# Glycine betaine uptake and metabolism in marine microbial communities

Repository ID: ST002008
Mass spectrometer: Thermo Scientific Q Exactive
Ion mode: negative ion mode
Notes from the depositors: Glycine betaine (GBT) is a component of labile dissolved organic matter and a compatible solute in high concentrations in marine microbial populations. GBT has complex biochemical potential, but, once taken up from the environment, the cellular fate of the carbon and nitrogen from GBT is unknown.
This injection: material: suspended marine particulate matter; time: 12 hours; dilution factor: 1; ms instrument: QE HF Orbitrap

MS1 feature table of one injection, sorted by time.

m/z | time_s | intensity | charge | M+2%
229.9404 | 117 | 1.3e5 | - | -
253.1445 | 118 | 5.4e5 | - | -
209.1542 | 118 | 2.6e5 | - | -
537.2222 | 118 | 1.8e5 | - | -
239.9718 | 119 | 5.3e5 | - | -
227.1648 | 119 | 1.5e5 | - | -
87.0187 | 119 | 1.2e5 | - | -
205.1228 | 120 | 1.5e5 | - | -
311.1691 | 120 | 1.5e5 | - | -
213.1491 | 121 | 2.7e5 | - | -
221.0815 | 121 | 2.5e5 | - | -
493.1966 | 121 | 2.4e5 | - | -
243.1964 | 122 | 1.3e5 | - | -
285.2073 | 122 | 1.0e5 | - | -
136.0505 | 123 | 1.0e6 | - | -
81.0446 | 123 | 9.4e5 | - | -
133.0509 | 123 | 9.2e5 | - | -
111.0552 | 123 | 8.2e5 | - | -
123.0552 | 123 | 8.2e5 | - | -
134.0349 | 123 | 8.1e5 | - | -
110.0347 | 123 | 7.6e5 | - | -
163.0616 | 123 | 7.3e5 | - | -
95.0238 | 123 | 7.2e5 | - | -
138.0662 | 123 | 6.2e5 | - | -
134.0712 | 123 | 5.7e5 | - | -
97.0395 | 123 | 3.8e5 | - | -
74.0234 | 123 | 3.5e5 | - | -
177.0913 | 123 | 3.1e5 | - | -
152.0166 | 123 | 2.4e5 | - | -
449.1699 | 123 | 1.8e5 | - | -
311.2232 | 123 | 1.6e5 | - | -
124.0216 | 123 | 1.2e5 | - | -
235.9843 | 124 | 9.7e5 | - | -
191.1071 | 124 | 4.3e5 | - | -
165.0185 | 124 | 4.1e5 | - | -
199.1333 | 125 | 2.3e5 | - | -
213.0724 | 125 | 2.0e5 | - | -
207.1386 | 125 | 1.8e5 | - | -
198.1131 | 125 | 1.5e5 | - | -
95.9789 | 125 | 1.2e5 | - | -
229.1807 | 126 | 2.1e5 | - | -
313.2388 | 126 | 1.7e5 | - | -
92.0494 | 126 | 1.3e5 | - | -
405.1438 | 127 | 2.4e5 | - | -
141.0910 | 127 | 1.4e5 | - | -
208.0102 | 127 | 1.2e5 | - | -
82.0286 | 128 | 8.3e5 | - | -
112.9844 | 128 | 5.5e5 | - | -
377.2002 | 128 | 3.9e5 | - | -
295.2278 | 128 | 2.5e5 | - | -
315.1964 | 128 | 2.0e5 | - | -
200.0937 | 128 | 1.9e5 | - | -
60.9827 | 129 | 7.5e5 | - | -
312.1277 | 129 | 4.3e5 | - | -
163.0754 | 129 | 2.6e5 | - | -
60.9664 | 130 | 1.0e6 | - | -
68.0129 | 130 | 9.4e5 | - | -
159.0667 | 130 | 7.2e5 | - | -
136.0505 | 130 | 7.1e5 | - | -
121.0508 | 130 | 6.9e5 | - | -
122.0348 | 130 | 6.3e5 | - | -
150.0663 | 130 | 5.9e5 | - | -
111.0552 | 130 | 5.5e5 | - | -
148.0506 | 130 | 5.3e5 | - | -
118.0399 | 130 | 4.7e5 | - | -
107.0239 | 130 | 4.6e5 | - | -
99.0188 | 130 | 4.6e5 | - | -
96.0555 | 130 | 3.5e5 | - | -
227.9594 | 130 | 2.4e5 | - | -
207.0658 | 130 | 2.4e5 | - | -
111.0188 | 130 | 2.0e5 | - | -
125.0345 | 130 | 1.9e5 | - | -
215.1648 | 131 | 5.1e5 | - | -
155.0705 | 131 | 2.8e5 | - | -
60.9791 | 131 | 2.6e5 | - | -
183.0115 | 131 | 2.0e5 | - | -
227.1071 | 131 | 1.6e5 | - | -
130.0400 | 132 | 7.4e5 | - | -
361.1177 | 132 | 2.8e5 | - | -
201.1128 | 132 | 2.0e5 | - | -
196.0973 | 133 | 9.2e5 | 1 | -
223.1336 | 133 | 5.8e5 | - | -
152.1073 | 133 | 1.4e5 | - | -
87.0076 | 133 | 1.4e5 | - | -
184.0971 | 133 | 1.1e5 | - | -
60.8695 | 134 | 7.1e5 | - | -
185.1176 | 134 | 6.6e5 | - | -
205.1230 | 134 | 6.1e5 | - | -
168.1022 | 134 | 2.6e5 | - | -
199.0064 | 134 | 2.2e5 | - | -
145.0860 | 135 | 1.1e6 | - | -
112.9361 | 135 | 6.4e5 | - | -
167.9588 | 135 | 4.5e5 | - | -
96.9589 | 135 | 4.1e5 | - | -
90.0085 | 135 | 3.2e5 | - | -
102.0548 | 135 | 1.3e5 | - | -
201.0222 | 135 | 8.6e5 | - | -
330.0960 | 135 | 1.7e5 | - | -
311.1687 | 135 | 1.2e5 | - | -
151.0390 | 136 | 2.1e5 | - | -
61.0102 | 136 | 1.9e5 | - | -
137.0233 | 137 | 3.4e5 | - | -
227.9538 | 137 | 2.5e5 | - | -
123.0665 | 137 | 2.2e5 | - | -
179.0341 | 137 | 2.0e5 | - | -
186.0587 | 137 | 1.8e5 | - | -
166.9778 | 137 | 1.8e5 | - | -
515.2159 | 137 | 1.4e5 | - | -
134.0586 | 137 | 9.2e4 | - | -
60.9666 | 138 | 9.4e5 | - | -
175.0968 | 138 | 8.1e5 | - | -
268.0956 | 138 | 3.3e5 | - | -
493.2346 | 138 | 2.6e5 | - | -
329.2334 | 138 | 2.3e5 | - | -
74.0234 | 138 | 1.5e5 | - | -
117.0183 | 138 | 1.3e5 | - | -
171.0668 | 139 | 7.6e5 | - | -
157.0510 | 139 | 7.2e5 | - | -
186.0778 | 139 | 4.5e5 | - | -
198.0779 | 139 | 4.3e5 | - | -
201.1492 | 139 | 4.1e5 | - | -
172.0621 | 139 | 3.9e5 | - | -
171.0113 | 139 | 3.7e5 | - | -
189.0775 | 139 | 3.6e5 | - | -
119.0603 | 139 | 3.0e5 | - | -
210.0780 | 139 | 2.7e5 | - | -
190.0729 | 139 | 2.7e5 | - | -
317.0914 | 139 | 2.7e5 | - | -
187.0618 | 139 | 2.6e5 | - | -
161.0459 | 139 | 2.5e5 | - | -
225.0890 | 139 | 2.5e5 | - | -
160.0620 | 139 | 2.1e5 | - | -
184.0622 | 139 | 2.0e5 | - | -
216.0887 | 139 | 2.0e5 | - | -
239.1058 | 139 | 1.3e5 | - | -
141.0004 | 139 | 1.3e5 | - | -
173.1176 | 140 | 3.9e5 | - | -
346.0389 | 140 | 3.2e5 | - | -
501.2913 | 140 | 1.8e5 | - | -
163.0756 | 140 | 1.2e5 | - | -
129.0547 | 141 | 3.3e5 | - | -
146.0237 | 141 | 1.5e5 | - | -
127.0754 | 141 | 1.0e5 | - | -
245.1393 | 142 | 9.0e5 | - | -
242.1761 | 142 | 3.5e5 | - | -
457.2657 | 142 | 1.8e5 | - | -
161.0824 | 142 | 1.8e5 | - | -
138.0186 | 143 | 2.7e5 | - | -
413.2395 | 143 | 2.5e5 | - | -
375.1812 | 143 | 1.3e5 | - | -
154.0864 | 144 | 3.2e5 | - | -
193.0500 | 144 | 2.5e5 | - | -
369.2131 | 144 | 2.5e5 | - | -
383.0959 | 144 | 2.3e5 | - | -
560.8757 | 144 | 1.5e5 | - | -
100.0028 | 144 | 1.5e5 | - | -
149.0598 | 145 | 3.9e5 | - | -
69.0081 | 145 | 1.3e5 | - | -
87.0076 | 145 | 1.3e5 | - | -
197.9683 | 145 | 2.0e5 | - | -
60.9824 | 146 | 8.3e5 | - | -
61.0173 | 146 | 4.7e5 | - | -
149.0759 | 146 | 1.5e5 | - | -
349.1687 | 146 | 1.0e5 | - | -
123.9009 | 146 | 1.0e5 | - | -
60.9835 | 147 | 1.1e6 | - | -
60.9792 | 147 | 5.5e5 | - | -
66.0085 | 147 | 4.4e5 | - | -
191.0313 | 147 | 3.8e5 | - | -
65.9972 | 147 | 3.8e5 | - | -
174.0800 | 147 | 3.0e5 | - | -
193.0863 | 147 | 1.9e5 | - | -
67.0289 | 147 | 1.8e5 | - | -
173.0460 | 147 | 1.0e5 | - | -
325.1865 | 148 | 4.0e5 | - | -
246.1500 | 148 | 2.0e5 | - | -
187.1333 | 149 | 6.9e5 | - | -
148.0696 | 149 | 1.4e5 | - | -
183.1020 | 150 | 8.1e5 | - | -
281.1607 | 150 | 3.7e5 | - | -
169.0078 | 150 | 3.5e5 | - | -
95.9789 | 150 | 1.7e5 | - | -
96.0079 | 151 | 1.5e5 | - | -
214.1081 | 151 | 1.4e5 | - | -
80.9155 | 151 | 1.2e5 | - | -
115.0389 | 152 | 1.5e5 | - | -
166.9778 | 152 | 9.7e4 | - | -
60.9667 | 153 | 8.3e5 | - | -
121.0283 | 153 | 7.9e5 | - | -
60.8695 | 153 | 6.8e5 | - | -
273.0651 | 153 | 3.4e5 | - | -
183.0666 | 153 | 1.3e5 | - | -
135.0441 | 154 | 4.9e5 | - | -
159.1018 | 154 | 3.4e5 | - | -
189.1125 | 154 | 2.2e5 | - | -
281.2488 | 154 | 1.3e5 | - | -
99.9246 | 154 | 1.3e5 | - | -
311.1689 | 154 | 1.2e5 | - | -
336.3275 | 154 | 1.2e5 | - | -
119.9935 | 155 | 7.0e5 | - | -
